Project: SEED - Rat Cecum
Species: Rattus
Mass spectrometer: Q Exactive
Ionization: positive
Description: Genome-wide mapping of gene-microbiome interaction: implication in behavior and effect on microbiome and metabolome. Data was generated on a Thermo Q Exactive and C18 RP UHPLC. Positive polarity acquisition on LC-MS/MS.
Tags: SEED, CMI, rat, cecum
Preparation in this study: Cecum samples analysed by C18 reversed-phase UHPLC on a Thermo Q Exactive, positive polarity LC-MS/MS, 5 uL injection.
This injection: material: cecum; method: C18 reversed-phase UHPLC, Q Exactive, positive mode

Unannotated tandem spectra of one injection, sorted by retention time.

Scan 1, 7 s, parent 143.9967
strong (>30%): 84.960 120.023 122.019
medium (5-30%): 97.008 102.970 121.966
weak (<5%): 78.997 84.938 102.948 104.009 120.981 126.955

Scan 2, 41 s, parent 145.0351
strong (>30%): 122.019
medium (5-30%): 84.960 97.007 103.054 121.966
weak (<5%): 87.044 104.008 126.956

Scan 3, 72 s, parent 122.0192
strong (>30%): 122.019
medium (5-30%): 97.008
weak (<5%): 60.987 62.929 71.909 78.997 83.110 84.960 99.003 116.966

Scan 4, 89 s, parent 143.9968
strong (>30%): 84.960 120.024 122.019
medium (5-30%): 97.008 102.970 121.966
weak (<5%): 102.013 117.070 120.981

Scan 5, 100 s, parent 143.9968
strong (>30%): 84.960 120.023 122.019
medium (5-30%): 97.008 102.970 121.966
weak (<5%): 116.050 120.980

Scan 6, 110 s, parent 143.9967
strong (>30%): 84.960 120.023 122.019
medium (5-30%): 97.008 102.970 120.981 121.966
weak (<5%): 78.997 102.013

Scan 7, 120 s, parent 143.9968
strong (>30%): 84.960 120.023 122.019
medium (5-30%): 78.997 97.007 102.970 121.966
weak (<5%): 120.981 121.027

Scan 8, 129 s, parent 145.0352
strong (>30%): 122.019
medium (5-30%): 84.960 97.008 121.966
weak (<5%): 62.930 104.009

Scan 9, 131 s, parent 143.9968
strong (>30%): 84.960 120.023 122.019
medium (5-30%): 97.008 102.013 102.970 121.966
weak (<5%): 72.081 78.997 120.981 121.027

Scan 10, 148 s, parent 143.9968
strong (>30%): 84.960 120.023 122.019
medium (5-30%): 78.997 97.008 102.013 102.970 120.981 121.966
weak (<5%): 62.929 86.096

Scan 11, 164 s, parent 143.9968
strong (>30%): 84.960 120.024 122.019
medium (5-30%): 97.008 102.970 121.966
weak (<5%): 56.965 71.952 78.997 102.013 103.955 104.009 128.062

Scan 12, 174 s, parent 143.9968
strong (>30%): 84.960 120.023 122.019
medium (5-30%): 62.929 97.008 102.970 121.966
weak (<5%): 60.958 60.987 78.997 102.013 103.956 104.009 120.981

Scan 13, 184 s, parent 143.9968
strong (>30%): 84.960 120.023 122.019
medium (5-30%): 62.929 78.997 97.007 102.970 121.966
weak (<5%): 56.965 102.013 104.008 110.986 120.981

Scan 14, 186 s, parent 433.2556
strong (>30%): 415.247 433.256
medium (5-30%): 86.096 98.890 115.078 161.157
weak (<5%): 79.873 92.119

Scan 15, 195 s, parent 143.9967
strong (>30%): 84.960 120.023 122.019
medium (5-30%): 60.958 78.997 97.008 102.013 102.970 117.070 121.966
weak (<5%): 62.929 103.054 103.956 120.981

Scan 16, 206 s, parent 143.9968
strong (>30%): 84.960 120.023 121.966 122.019
medium (5-30%): 97.008 102.970 120.981
weak (<5%): 60.958 60.987 62.929 71.952 78.997 102.013 103.955

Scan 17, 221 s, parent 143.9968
strong (>30%): 84.960 120.023 121.966 122.019
medium (5-30%): 62.929 78.997 97.008 102.970
weak (<5%): 56.965 60.958 60.987 79.018 102.013 103.054 103.955 104.008 121.027

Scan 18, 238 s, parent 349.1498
strong (>30%): 224.066 225.074 257.064 349.150
medium (5-30%): 226.082 309.106
weak (<5%): 62.982 222.982 335.114

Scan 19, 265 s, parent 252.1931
strong (>30%): 252.193
medium (5-30%): 60.070 92.107 95.085 202.156 240.222
weak (<5%): 61.896

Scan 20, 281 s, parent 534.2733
strong (>30%): 447.243 465.252
medium (5-30%): 62.071 76.110 84.960 130.018 213.261 403.367 429.231 466.255 493.250 511.259
weak (<5%): 74.985

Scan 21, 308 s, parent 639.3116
strong (>30%): 224.066 335.133 347.134
medium (5-30%): 210.051 211.058 212.066 313.152 315.167 337.151
weak (<5%): 60.082 82.083 154.091 294.143 336.142 348.143 361.174 437.685 550.352

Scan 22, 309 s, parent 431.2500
strong (>30%): 413.237 431.247
medium (5-30%): 95.086 116.001 208.769 277.819

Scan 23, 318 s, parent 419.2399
strong (>30%): 419.240
medium (5-30%): 112.922 207.219 218.089 263.758

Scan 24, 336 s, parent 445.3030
strong (>30%): 445.302
medium (5-30%): 87.915 119.086 135.080

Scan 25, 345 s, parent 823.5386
strong (>30%): 413.236 431.247 449.257
medium (5-30%): 358.724 450.262 530.864 590.797 612.884

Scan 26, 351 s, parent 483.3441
strong (>30%): 483.345
medium (5-30%): 184.074
weak (<5%): 59.920 89.868 124.042 203.069 362.078

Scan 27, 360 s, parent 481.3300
strong (>30%): 104.107 184.073 481.332
medium (5-30%): 51.918 86.096

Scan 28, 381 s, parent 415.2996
strong (>30%): 115.036 415.301
medium (5-30%): 86.884 185.879 230.833 244.835 261.156 329.825 397.312

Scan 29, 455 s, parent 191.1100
strong (>30%): 135.081 191.107
medium (5-30%): 148.088 149.024 149.082 163.111 173.096 176.083
weak (<5%): 73.103 133.065

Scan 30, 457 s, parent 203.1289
strong (>30%): 113.964 131.974
medium (5-30%): 72.937 154.990
weak (<5%): 90.948

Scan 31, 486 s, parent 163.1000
strong (>30%): 72.937 113.964 131.974 163.098
medium (5-30%): 90.948
weak (<5%): 70.958 71.930 78.100 105.033 107.086 123.079 140.972

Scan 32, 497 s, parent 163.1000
strong (>30%): 72.937 113.964 131.974 163.097
medium (5-30%): 90.948
weak (<5%): 55.935 71.929 105.034 122.071 123.079 133.953 135.092 136.087 140.973 154.990

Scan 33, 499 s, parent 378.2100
strong (>30%): 335.166 337.182 355.192
medium (5-30%): 68.944 110.864 178.168 275.926 338.186 356.924

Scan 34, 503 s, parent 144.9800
strong (>30%): 121.966
medium (5-30%): 62.929 103.955
weak (<5%): 144.982

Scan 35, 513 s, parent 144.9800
strong (>30%): 121.966
medium (5-30%): 62.929 103.955
weak (<5%): 144.982

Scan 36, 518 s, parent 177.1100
strong (>30%): 177.114
medium (5-30%): 58.066 88.022 91.069 114.864 119.049 135.092 135.926 136.087 153.937 154.974

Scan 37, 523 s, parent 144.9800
strong (>30%): 121.966
medium (5-30%): 62.929 103.955
weak (<5%): 144.982

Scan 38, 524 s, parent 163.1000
strong (>30%): 72.937 113.964 131.974 163.098
medium (5-30%): 90.947 122.071
weak (<5%): 71.929 71.940 98.874 102.937 107.949 112.966 123.079 133.952 136.087 147.091 148.911 154.990

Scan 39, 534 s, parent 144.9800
strong (>30%): 121.966
medium (5-30%): 62.929 103.955
weak (<5%): 120.965 144.982

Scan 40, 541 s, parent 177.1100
strong (>30%): 177.114
medium (5-30%): 53.080 54.908 70.942 119.049 135.927 136.022 136.087 150.103 153.937
